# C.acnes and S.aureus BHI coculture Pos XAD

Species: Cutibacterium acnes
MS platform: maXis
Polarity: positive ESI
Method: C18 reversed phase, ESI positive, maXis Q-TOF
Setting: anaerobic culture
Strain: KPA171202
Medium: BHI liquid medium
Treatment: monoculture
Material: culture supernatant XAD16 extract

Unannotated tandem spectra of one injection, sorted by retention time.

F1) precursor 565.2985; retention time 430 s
m/e	133.0855	147.1021	177.1103	193.0968	194.0979	213.0861	221.0914	222.0944	226.1183	230.1122	231.1164	243.1297	318.1415	339.2011	446.2025	468.2419	469.2454	559.2852
Intensity	15	6	12	83	9	15	31	6	38	100	10	8	10	12	18	30	6	12

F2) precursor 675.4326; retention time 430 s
m/e	129.0898	131.0877	133.0849	147.1027	151.0834	153.1019	171.1007	173.0987	173.1145	177.1117	180.1048	187.1138	191.1271	202.1188	215.1296	221.1408	229.1538	247.0860
Intensity	24	17	100	24	15	16	13	14	20	74	23	15	41	13	15	19	24	23

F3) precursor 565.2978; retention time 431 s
m/e	133.0851	177.1113	193.0961	194.1004	198.1230	199.0929	213.0851	215.1375	221.0907	226.1178	230.1133	231.1160	243.1378	339.1999	446.2015	468.2436	469.2450	559.2904
Intensity	24	12	87	10	6	7	14	7	28	47	100	16	8	20	21	32	8	7

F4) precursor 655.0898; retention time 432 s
m/e	102.0676	124.0783	129.0916	133.0855	147.1007	153.1009	175.0952	177.1111	191.1257	205.1418	221.1387	229.1547	235.1549	244.1300	247.0870	249.1710	253.1552	509.2929
Intensity	14	11	18	100	31	14	12	75	26	13	21	18	14	11	13	12	12	10

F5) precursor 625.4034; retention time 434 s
m/e	133.0856	177.1109	191.1264	540.0053	622.0283	623.0301
Intensity	12	11	4	6	100	33

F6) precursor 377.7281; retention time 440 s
m/e	130.0484	135.1182	147.0778	161.1311	163.1464	169.1327	174.1263	175.1324	188.1432	189.1643	227.1016	244.1282	287.2098	315.2051	316.2076	357.1228	357.2761	358.2786
Intensity	19	13	14	21	14	15	66	15	42	22	12	31	91	100	15	14	44	23

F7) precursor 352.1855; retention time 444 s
m/e	123.0560	137.1073	140.0334	147.0869	161.1030	175.0863	176.0924	179.1174	181.0840	193.0954	207.1106	235.1037	236.1205	245.1078
Intensity	8	5	4	5	6	14	4	54	5	100	6	22	5	15

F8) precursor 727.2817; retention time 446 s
m/e	133.0843	147.0993	177.1105	219.0909	229.1540	247.0856	248.0886	336.1487	337.1498	364.1430	365.1459
Intensity	12	4	9	12	6	79	9	100	27	63	19

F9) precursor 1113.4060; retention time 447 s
m/e	211.1407	229.1534	245.1128	247.0844	248.0887	321.1233	344.1802	360.1894	365.1466	373.1735	383.2249	386.1252	387.1276	472.2876	579.2880	583.3166	827.4280	1111.5096
Intensity	5	9	19	8	5	8	12	5	4	6	7	100	34	7	5	8	8	20

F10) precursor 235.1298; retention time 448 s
m/e	136.0732	151.1103	167.0707	180.0742	191.0374	193.0707	204.0530	204.0765	206.0856	207.0895	208.0945	217.0956	218.0940	220.0966	221.0952
Intensity	21	19	51	30	26	17	16	23	83	100	16	16	17	23	48

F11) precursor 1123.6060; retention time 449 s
m/e	295.1646	344.1795	345.1856	392.2139	393.2172	454.2303	472.2388	511.2935	512.2921	539.2843	540.2872	583.3234	584.3285	585.3275	652.3683	653.3777	780.4281	781.4286
Intensity	50	88	14	60	15	12	37	32	11	100	31	54	16	11	83	38	32	14

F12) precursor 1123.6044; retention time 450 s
m/e	295.1632	342.1827	344.1801	345.1834	392.2173	393.2210	454.2307	472.2397	511.2930	539.2868	540.2915	583.3232	584.3251	585.3221	652.3668	653.3757	780.4291	781.4309
Intensity	54	11	83	15	54	11	15	31	33	100	29	54	20	12	92	43	31	15
